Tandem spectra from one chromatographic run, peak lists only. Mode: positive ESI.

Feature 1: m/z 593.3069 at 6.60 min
245.080 (12), 301.140 (62), 302.144 (10), 315.155 (100), 316.164 (23), 317.119 (7), 317.171 (5)

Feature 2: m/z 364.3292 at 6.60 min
120.083 (1), 124.053 (2), 126.039 (2), 126.069 (13), 139.041 (2), 139.073 (11), 140.083 (9), 184.077 (3), 252.046 (1), 264.275 (2), 271.084 (2), 294.315 (7), 321.174 (1), 336.342 (4), 346.330 (2), 364.333 (100)

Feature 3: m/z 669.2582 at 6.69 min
184.075 (13), 285.020 (5), 301.142 (100), 302.095 (4), 302.142 (17), 327.085 (7), 328.086 (8), 391.106 (65), 392.109 (21)

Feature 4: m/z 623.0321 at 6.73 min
184.075 (9), 206.970 (7), 287.947 (9), 289.939 (10), 291.935 (9), 301.143 (16), 327.080 (6), 331.952 (19), 349.971 (6), 351.958 (8), 353.958 (9), 354.939 (7), 393.971 (30), 413.979 (24), 415.970 (18), 455.985 (26), 475.996 (30), 477.988 (49), 540.005 (100), 541.006 (11), 558.021 (36), 623.032 (96)

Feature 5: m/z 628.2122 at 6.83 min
285.006 (5), 301.140 (100), 302.136 (17), 303.022 (5), 349.060 (18)

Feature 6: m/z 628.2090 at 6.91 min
301.141 (100), 302.145 (14), 349.061 (10)

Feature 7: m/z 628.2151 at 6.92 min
301.140 (100), 302.096 (5), 302.142 (17), 349.055 (14), 355.067 (6)

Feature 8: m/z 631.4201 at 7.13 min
171.081 (5), 184.071 (10), 301.057 (5), 301.142 (100), 302.094 (8), 302.145 (34), 303.128 (5), 303.157 (6), 304.996 (5), 351.262 (5), 352.212 (5), 353.275 (9), 355.232 (7), 356.075 (6), 356.231 (8), 373.204 (8)

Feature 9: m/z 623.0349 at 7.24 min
287.948 (6), 289.943 (8), 290.938 (7), 331.952 (11), 333.946 (9), 351.961 (12), 373.973 (7), 393.970 (28), 411.973 (7), 413.978 (18), 414.963 (6), 415.974 (15), 416.957 (6), 455.984 (21), 457.981 (10), 475.998 (21), 477.987 (46), 539.907 (6), 540.006 (100), 541.006 (14), 558.012 (29), 623.035 (93)

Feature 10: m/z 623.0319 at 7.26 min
269.938 (9), 287.954 (8), 289.941 (13), 301.143 (10), 309.955 (6), 327.074 (9), 331.959 (7), 333.952 (10), 351.961 (11), 353.956 (8), 393.970 (25), 413.980 (18), 415.965 (14), 455.982 (17), 457.985 (10), 475.996 (20), 477.984 (38), 478.979 (8), 540.007 (91), 541.007 (8), 558.018 (33), 623.033 (100)

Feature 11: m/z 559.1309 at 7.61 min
184.082 (1), 223.062 (3), 224.069 (2), 225.047 (4), 226.046 (2), 227.045 (5), 267.987 (1), 285.013 (1), 286.015 (2), 287.015 (2), 288.014 (2), 299.064 (3), 300.075 (1), 301.064 (5), 302.067 (1), 355.057 (1), 356.068 (2), 356.994 (1), 357.062 (4), 358.066 (2), 373.087 (1), 559.130 (100)

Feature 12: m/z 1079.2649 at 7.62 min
184.078 (7), 204.090 (5), 297.082 (4), 299.055 (8), 300.058 (4), 301.060 (7), 355.070 (8), 356.077 (8), 357.071 (5), 360.012 (5), 375.105 (6), 1077.263 (100), 1079.276 (98)

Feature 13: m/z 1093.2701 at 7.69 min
98.989 (6), 135.080 (5), 184.079 (9), 223.074 (7), 238.081 (17), 239.062 (5), 260.961 (6), 269.988 (5), 300.058 (8), 355.056 (6), 357.039 (11), 368.680 (6), 373.075 (12), 373.111 (9), 463.223 (6), 758.556 (5), 1091.275 (100)

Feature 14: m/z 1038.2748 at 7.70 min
167.058 (55), 221.081 (15), 225.040 (41), 239.097 (95), 240.095 (45), 295.106 (12), 299.062 (100), 300.064 (23), 301.061 (14), 355.068 (100), 356.069 (37), 357.070 (18), 359.026 (65), 360.036 (13), 361.010 (13), 361.032 (18), 373.075 (18), 415.032 (21), 429.091 (41), 430.086 (15), 431.085 (13), 474.990 (10)

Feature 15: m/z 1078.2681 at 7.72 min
146.988 (3), 167.002 (3), 284.999 (3), 327.230 (3), 355.065 (13), 356.069 (4), 357.049 (3), 358.061 (6), 359.028 (5), 360.033 (4), 361.026 (3), 371.103 (9), 372.098 (6), 373.101 (6), 375.088 (3), 419.995 (3), 429.079 (5), 430.078 (4), 431.063 (5), 431.094 (9), 446.122 (3), 1078.269 (100)

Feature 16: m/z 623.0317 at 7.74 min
289.942 (5), 291.946 (5), 292.927 (4), 331.955 (13), 351.956 (11), 373.971 (8), 393.971 (22), 395.957 (6), 413.968 (14), 415.972 (13), 416.938 (5), 455.991 (16), 456.995 (4), 457.978 (7), 475.993 (23), 477.987 (27), 495.998 (4), 539.880 (5), 540.009 (100), 541.009 (9), 558.015 (25), 623.033 (81)

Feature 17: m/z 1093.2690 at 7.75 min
139.072 (5), 171.116 (6), 184.076 (6), 225.050 (6), 227.032 (5), 237.088 (9), 256.960 (5), 299.020 (5), 300.075 (5), 355.065 (7), 371.105 (7), 431.087 (6), 507.236 (5), 780.534 (6), 804.546 (5), 1091.036 (7), 1091.118 (8), 1091.177 (15), 1091.288 (94), 1093.278 (100)

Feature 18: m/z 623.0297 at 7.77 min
125.995 (6), 226.973 (6), 269.941 (6), 287.941 (7), 289.945 (19), 331.957 (19), 351.959 (7), 353.949 (11), 373.969 (6), 391.951 (6), 393.973 (34), 395.966 (7), 413.980 (22), 414.960 (6), 415.976 (18), 455.983 (29), 475.991 (22), 477.989 (41), 540.007 (100), 541.012 (10), 558.013 (46), 623.032 (98)

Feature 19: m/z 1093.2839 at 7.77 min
97.105 (8), 204.087 (4), 225.035 (5), 237.076 (5), 239.081 (11), 285.017 (4), 301.063 (6), 301.147 (4), 355.070 (6), 357.066 (5), 371.105 (9), 373.084 (5), 429.023 (4), 438.921 (4), 464.446 (5), 477.186 (4), 724.474 (5), 781.573 (5), 782.537 (5), 1091.106 (7), 1091.285 (100), 1093.274 (78)

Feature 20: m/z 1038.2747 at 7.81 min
167.057 (57), 184.080 (9), 225.047 (25), 239.096 (100), 240.096 (30), 281.046 (14), 285.003 (9), 299.012 (10), 299.063 (88), 300.061 (18), 301.053 (11), 355.065 (74), 356.064 (28), 357.061 (15), 359.025 (52), 360.024 (16), 373.083 (18), 415.042 (20), 419.000 (12), 429.085 (21), 430.081 (19), 431.083 (11)

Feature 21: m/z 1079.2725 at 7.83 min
374.086 (4), 1077.067 (5), 1077.267 (82), 1079.272 (100)

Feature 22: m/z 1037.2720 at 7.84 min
149.049 (13), 167.036 (13), 167.059 (53), 221.087 (13), 225.045 (42), 239.096 (79), 240.100 (15), 285.008 (17), 299.064 (100), 300.062 (17), 301.059 (11), 355.069 (84), 356.072 (33), 357.068 (31), 359.022 (49), 360.030 (14), 415.034 (24), 416.039 (17), 418.987 (13), 429.083 (19), 430.094 (13), 503.104 (12)

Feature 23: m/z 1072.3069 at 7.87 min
167.059 (22), 239.096 (23), 299.068 (54), 300.059 (20), 301.056 (18), 355.063 (100), 356.017 (18), 356.074 (47), 357.060 (18), 358.068 (22), 359.019 (53), 371.092 (59), 372.068 (17), 372.101 (17), 373.060 (25), 374.085 (28), 375.092 (18), 429.083 (35), 430.081 (24), 431.092 (18), 445.117 (50), 448.109 (15)

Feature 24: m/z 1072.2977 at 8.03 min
167.056 (10), 223.060 (10), 224.062 (8), 225.047 (13), 239.098 (10), 285.016 (8), 299.064 (34), 300.064 (9), 355.070 (100), 356.021 (8), 356.059 (15), 357.060 (10), 358.984 (13), 359.028 (24), 360.031 (20), 371.099 (33), 372.100 (20), 373.073 (21), 429.088 (34), 430.096 (8), 445.125 (9), 446.113 (9)

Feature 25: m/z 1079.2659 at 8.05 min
355.071 (5), 1077.271 (90), 1079.271 (100)

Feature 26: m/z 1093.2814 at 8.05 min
216.899 (4), 301.057 (5), 355.057 (8), 356.070 (6), 371.101 (4), 373.096 (4), 430.073 (4), 1091.102 (8), 1091.287 (89), 1093.286 (100)

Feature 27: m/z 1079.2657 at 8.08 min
355.069 (6), 1077.068 (5), 1077.270 (100), 1079.271 (100)

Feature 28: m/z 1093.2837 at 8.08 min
355.071 (6), 356.069 (5), 357.066 (6), 359.030 (4), 371.101 (6), 1091.080 (6), 1091.288 (100), 1093.275 (74)

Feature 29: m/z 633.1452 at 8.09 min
158.967 (1), 223.059 (1), 225.046 (2), 226.950 (1), 227.016 (1), 227.045 (1), 284.995 (1), 286.004 (1), 286.999 (1), 299.068 (1), 300.060 (1), 301.061 (1), 319.175 (1), 355.016 (1), 356.047 (1), 357.005 (1), 357.064 (3), 358.071 (1), 361.030 (1), 363.008 (1), 373.092 (2), 633.151 (100)

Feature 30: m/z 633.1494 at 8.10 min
223.065 (1), 224.072 (1), 225.037 (1), 226.022 (1), 227.044 (1), 286.011 (1), 287.001 (1), 299.064 (2), 300.045 (1), 301.059 (1), 302.053 (1), 304.019 (1), 355.066 (2), 356.069 (1), 357.070 (4), 358.065 (1), 359.045 (1), 360.034 (1), 361.031 (1), 373.083 (1), 375.072 (1), 633.146 (100)

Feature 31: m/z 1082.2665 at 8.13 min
184.076 (5), 237.079 (6), 299.059 (5), 355.057 (9), 356.078 (6), 359.039 (5), 429.089 (6), 1077.212 (5), 1077.274 (9), 1078.269 (52), 1079.107 (7), 1079.269 (100), 1080.075 (5), 1080.269 (82), 1082.274 (20)

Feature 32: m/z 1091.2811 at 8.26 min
223.063 (2), 237.076 (11), 238.083 (3), 239.079 (5), 297.091 (3), 299.060 (8), 300.069 (3), 301.051 (2), 355.071 (23), 356.055 (6), 357.063 (5), 359.034 (8), 371.092 (6), 372.095 (4), 373.092 (5), 374.099 (3), 429.087 (12), 430.091 (6), 431.087 (5), 432.083 (3), 445.113 (5), 1091.285 (100)

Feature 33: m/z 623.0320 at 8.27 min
216.929 (6), 289.946 (13), 310.927 (6), 311.946 (6), 331.953 (23), 352.941 (7), 371.966 (6), 373.959 (12), 393.971 (28), 395.966 (7), 413.978 (16), 415.967 (21), 455.987 (24), 457.977 (11), 475.986 (30), 477.995 (41), 478.990 (10), 540.006 (100), 540.998 (12), 558.021 (33), 559.017 (7), 623.035 (99)

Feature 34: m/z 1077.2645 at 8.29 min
223.069 (3), 224.066 (2), 225.047 (5), 239.106 (2), 299.064 (8), 300.072 (3), 355.068 (9), 356.080 (6), 357.067 (10), 358.072 (2), 359.028 (5), 360.035 (4), 361.034 (3), 371.093 (6), 372.110 (5), 373.086 (5), 429.092 (4), 430.087 (4), 431.081 (2), 432.084 (3), 445.114 (2), 1077.272 (100)

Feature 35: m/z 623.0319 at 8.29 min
206.970 (7), 289.948 (11), 331.954 (16), 351.961 (16), 393.969 (29), 394.972 (7), 395.956 (8), 413.972 (16), 415.962 (18), 416.967 (8), 455.984 (37), 457.978 (10), 475.998 (26), 477.978 (36), 478.988 (7), 495.995 (8), 540.006 (100), 541.012 (14), 557.942 (7), 558.016 (38), 559.014 (7), 623.031 (97)

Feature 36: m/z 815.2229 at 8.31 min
184.075 (100), 185.080 (4), 239.091 (12), 299.060 (8), 355.071 (23), 356.068 (9), 357.068 (5), 359.024 (5)

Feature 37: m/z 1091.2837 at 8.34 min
167.056 (7), 237.079 (13), 238.077 (4), 239.079 (5), 285.011 (3), 299.059 (8), 355.068 (15), 356.073 (9), 357.039 (3), 357.074 (8), 359.028 (11), 360.025 (4), 361.013 (3), 371.104 (8), 372.097 (5), 373.085 (5), 374.062 (3), 429.085 (8), 430.092 (3), 431.085 (3), 447.120 (3), 1091.281 (100)

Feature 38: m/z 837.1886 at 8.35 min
167.056 (12), 184.073 (34), 216.924 (8), 225.045 (14), 226.955 (10), 239.096 (29), 240.096 (10), 241.090 (12), 285.012 (10), 299.064 (30), 300.065 (15), 301.070 (10), 355.070 (40), 356.052 (10), 356.072 (12), 357.062 (26), 358.060 (13), 359.023 (8), 416.047 (14), 654.617 (9), 697.525 (10), 837.198 (100)

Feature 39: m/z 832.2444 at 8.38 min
167.060 (58), 184.076 (85), 225.041 (31), 239.098 (79), 240.097 (16), 241.092 (18), 285.009 (16), 299.060 (79), 300.046 (15), 300.070 (17), 344.977 (21), 355.025 (17), 355.067 (100), 356.069 (47), 357.058 (25), 359.005 (28), 359.026 (29), 360.031 (22), 361.024 (16), 373.086 (16), 415.032 (27), 416.042 (18)

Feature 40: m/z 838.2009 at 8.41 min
146.987 (10), 167.056 (17), 184.074 (29), 226.951 (17), 227.043 (15), 239.089 (24), 240.101 (27), 241.097 (13), 301.054 (13), 355.080 (15), 356.071 (11), 357.036 (13), 357.064 (11), 358.065 (18), 360.036 (11), 362.931 (11), 418.995 (13), 597.495 (10), 654.625 (16), 778.598 (10), 780.562 (13), 838.199 (100)

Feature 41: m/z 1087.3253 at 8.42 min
167.062 (14), 223.060 (20), 225.048 (16), 237.083 (81), 238.084 (14), 239.090 (23), 281.048 (12), 299.063 (71), 300.064 (17), 355.069 (100), 356.060 (44), 357.074 (23), 359.030 (26), 360.026 (11), 371.101 (57), 372.101 (18), 373.082 (21), 374.084 (11), 429.089 (40), 430.092 (28), 445.111 (20), 1083.261 (12)

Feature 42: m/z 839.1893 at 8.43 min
168.045 (8), 184.048 (12), 184.077 (32), 185.073 (8), 226.961 (9), 240.086 (9), 284.998 (9), 299.076 (7), 300.070 (11), 301.064 (9), 302.057 (9), 356.066 (10), 357.071 (7), 358.074 (12), 360.018 (10), 575.499 (8), 654.573 (8), 654.622 (8), 778.612 (16), 780.524 (7), 837.198 (100), 839.194 (50)

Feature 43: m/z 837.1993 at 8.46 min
146.984 (14), 167.057 (21), 184.074 (55), 225.047 (16), 226.934 (11), 239.095 (52), 240.095 (21), 241.097 (16), 299.062 (46), 300.065 (18), 301.063 (41), 302.051 (14), 355.073 (39), 356.069 (41), 357.041 (16), 358.063 (14), 359.033 (11), 359.064 (12), 360.032 (13), 429.095 (14), 654.613 (12), 837.204 (100)

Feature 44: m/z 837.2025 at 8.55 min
167.058 (23), 184.075 (19), 207.996 (10), 225.045 (11), 226.947 (13), 239.094 (34), 240.091 (21), 287.011 (10), 299.061 (28), 300.063 (24), 301.054 (15), 355.040 (9), 355.069 (29), 356.071 (31), 357.062 (18), 359.028 (18), 359.062 (11), 360.031 (16), 361.033 (13), 416.029 (15), 654.627 (9), 837.194 (100)

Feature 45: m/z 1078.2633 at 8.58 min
223.070 (3), 226.951 (4), 239.101 (3), 299.062 (5), 301.032 (3), 355.046 (6), 356.058 (4), 357.037 (3), 358.072 (4), 360.032 (6), 371.109 (4), 373.073 (3), 374.083 (3), 429.077 (4), 431.095 (4), 445.131 (3), 447.124 (3), 939.483 (4), 939.597 (23), 940.608 (11), 941.583 (7), 1078.271 (100)

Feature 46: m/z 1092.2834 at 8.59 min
237.084 (6), 238.082 (6), 239.086 (5), 299.060 (3), 300.051 (5), 301.060 (3), 311.090 (2), 355.068 (12), 356.073 (7), 357.065 (8), 358.063 (2), 359.031 (5), 360.026 (3), 371.077 (3), 371.102 (4), 372.095 (3), 373.102 (3), 429.089 (2), 430.087 (3), 431.075 (3), 431.094 (3), 1092.281 (100)

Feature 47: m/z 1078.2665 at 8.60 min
223.063 (3), 226.941 (3), 285.012 (3), 299.065 (8), 301.018 (2), 301.069 (3), 305.110 (3), 355.068 (11), 356.074 (6), 357.038 (3), 357.064 (4), 358.073 (3), 359.038 (3), 371.103 (7), 375.083 (4), 430.089 (3), 431.072 (3), 445.119 (3), 939.567 (7), 939.619 (3), 940.619 (3), 1078.267 (100)

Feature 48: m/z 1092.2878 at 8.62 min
237.079 (10), 238.083 (4), 239.078 (4), 285.013 (2), 299.039 (3), 299.060 (2), 300.060 (4), 301.063 (3), 355.064 (11), 356.068 (6), 357.072 (9), 359.033 (6), 360.024 (5), 361.030 (4), 371.094 (3), 372.101 (4), 373.087 (5), 429.090 (5), 430.046 (2), 430.086 (3), 447.116 (3), 1092.287 (100)

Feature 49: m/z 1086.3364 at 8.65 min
167.053 (14), 223.063 (18), 225.048 (13), 237.081 (84), 238.081 (27), 239.095 (32), 299.061 (56), 300.056 (13), 301.065 (11), 311.098 (15), 355.069 (100), 356.063 (30), 359.031 (53), 360.031 (13), 371.099 (52), 372.105 (22), 373.089 (29), 429.092 (43), 430.097 (12), 431.085 (16), 445.112 (18), 1083.265 (13)

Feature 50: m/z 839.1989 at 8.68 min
135.105 (6), 146.985 (20), 184.076 (14), 226.955 (19), 239.093 (14), 240.099 (10), 241.100 (11), 285.004 (10), 286.993 (10), 300.065 (8), 301.065 (23), 302.064 (8), 357.069 (11), 360.032 (7), 361.025 (8), 654.588 (10), 654.621 (10), 837.073 (11), 837.112 (18), 837.198 (89), 837.677 (10), 839.206 (100)

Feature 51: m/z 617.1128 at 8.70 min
111.115 (3), 135.009 (5), 158.982 (4), 162.005 (3), 162.048 (4), 216.926 (6), 223.067 (6), 224.067 (3), 225.013 (3), 225.040 (3), 225.061 (5), 226.060 (3), 226.956 (3), 227.044 (3), 260.058 (4), 299.064 (5), 300.067 (3), 301.017 (4), 308.867 (4), 358.062 (3), 360.046 (3), 617.115 (100)

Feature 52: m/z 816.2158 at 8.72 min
167.061 (17), 184.037 (5), 184.076 (100), 185.081 (7), 225.043 (6), 239.097 (18), 281.049 (6), 285.009 (8), 299.063 (25), 300.061 (8), 301.061 (6), 303.022 (4), 355.071 (28), 356.060 (8), 359.025 (10), 373.086 (6), 415.035 (7), 418.993 (5)

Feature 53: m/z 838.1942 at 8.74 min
146.987 (20), 167.059 (20), 184.074 (34), 225.047 (17), 226.955 (28), 239.099 (32), 240.096 (32), 241.085 (28), 299.063 (33), 300.055 (21), 301.055 (24), 355.071 (26), 356.070 (15), 357.075 (15), 358.054 (13), 359.030 (13), 361.018 (12), 418.039 (20), 431.081 (15), 654.635 (14), 778.587 (15), 838.200 (100)

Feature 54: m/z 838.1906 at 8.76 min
167.052 (63), 184.075 (46), 200.958 (49), 226.954 (86), 239.098 (98), 240.090 (65), 241.096 (49), 285.004 (49), 298.975 (34), 299.056 (100), 300.068 (51), 301.027 (58), 301.063 (78), 355.076 (69), 356.054 (77), 357.067 (82), 358.076 (39), 359.033 (67), 360.027 (48), 373.087 (49), 654.560 (43), 779.584 (34)

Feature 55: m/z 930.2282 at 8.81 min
184.055 (7), 184.078 (16), 204.993 (6), 216.893 (6), 216.928 (13), 225.071 (5), 226.952 (15), 249.195 (6), 286.992 (7), 299.035 (8), 355.069 (5), 356.078 (8), 357.074 (9), 371.088 (6), 429.109 (5), 429.317 (6), 524.763 (7), 820.714 (6), 927.200 (9), 928.215 (20), 930.222 (100)

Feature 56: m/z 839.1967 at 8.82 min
184.077 (26), 200.961 (10), 226.948 (19), 239.100 (18), 241.089 (8), 294.860 (7), 299.067 (8), 300.048 (10), 301.051 (12), 355.094 (8), 356.076 (12), 357.070 (11), 358.078 (7), 361.034 (9), 375.070 (7), 430.311 (8), 654.620 (13), 780.622 (8), 837.007 (7), 837.066 (7), 837.192 (100), 839.201 (74)

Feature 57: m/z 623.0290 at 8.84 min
287.962 (8), 290.931 (13), 292.922 (8), 329.959 (7), 331.952 (8), 333.948 (12), 351.955 (10), 353.955 (10), 371.966 (9), 373.961 (12), 393.971 (30), 413.979 (24), 415.978 (20), 455.987 (28), 457.972 (12), 475.993 (31), 477.991 (50), 495.997 (7), 540.003 (86), 541.011 (14), 558.015 (27), 623.027 (100)

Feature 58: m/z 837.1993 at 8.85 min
149.047 (13), 167.055 (12), 225.031 (10), 226.051 (11), 226.948 (13), 227.054 (10), 239.097 (34), 240.098 (30), 241.093 (17), 299.060 (36), 300.064 (41), 301.058 (16), 345.976 (12), 355.062 (35), 356.040 (10), 356.076 (15), 357.069 (27), 359.029 (20), 360.022 (15), 415.025 (9), 429.077 (10), 837.198 (100)

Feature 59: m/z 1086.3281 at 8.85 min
167.058 (14), 223.050 (12), 237.081 (82), 238.081 (15), 239.100 (30), 285.006 (15), 299.063 (58), 300.058 (15), 355.068 (100), 356.075 (28), 357.063 (21), 359.027 (50), 360.031 (16), 371.101 (49), 372.095 (22), 373.077 (31), 415.034 (12), 429.082 (35), 430.086 (13), 431.088 (12), 445.123 (21), 446.118 (15)

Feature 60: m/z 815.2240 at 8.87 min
167.052 (9), 176.064 (5), 184.075 (100), 200.937 (5), 216.907 (5), 225.047 (10), 226.954 (5), 239.090 (21), 281.052 (7), 285.001 (11), 299.062 (27), 300.060 (10), 301.068 (5), 303.017 (6), 344.984 (6), 355.068 (39), 356.069 (10), 357.064 (6), 359.024 (19), 373.076 (10), 415.040 (8), 419.992 (6)

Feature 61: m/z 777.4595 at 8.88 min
223.067 (37), 225.046 (9), 285.013 (8), 297.081 (18), 299.058 (36), 300.067 (12), 301.058 (8), 355.071 (100), 356.069 (32), 357.064 (14), 359.028 (31), 360.033 (14), 371.102 (60), 372.099 (18), 373.080 (28), 374.091 (8), 415.045 (8), 429.092 (32), 430.091 (12), 431.089 (8), 445.117 (27), 447.113 (8)

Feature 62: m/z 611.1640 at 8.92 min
135.007 (3), 158.974 (2), 182.030 (2), 200.952 (4), 216.928 (2), 223.056 (3), 226.043 (2), 240.854 (3), 264.268 (8), 284.998 (5), 300.047 (3), 340.206 (3), 355.082 (4), 371.105 (3), 611.160 (100)

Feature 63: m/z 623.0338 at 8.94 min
216.929 (6), 218.928 (8), 226.962 (9), 274.934 (8), 292.935 (8), 331.956 (15), 351.913 (7), 391.984 (6), 393.980 (25), 413.975 (19), 415.977 (7), 455.924 (6), 455.981 (19), 457.982 (9), 475.997 (24), 477.995 (26), 539.908 (7), 540.005 (72), 541.006 (12), 557.999 (19), 559.021 (10), 623.033 (100)

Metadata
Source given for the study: animalia
MS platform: maXis
Preparation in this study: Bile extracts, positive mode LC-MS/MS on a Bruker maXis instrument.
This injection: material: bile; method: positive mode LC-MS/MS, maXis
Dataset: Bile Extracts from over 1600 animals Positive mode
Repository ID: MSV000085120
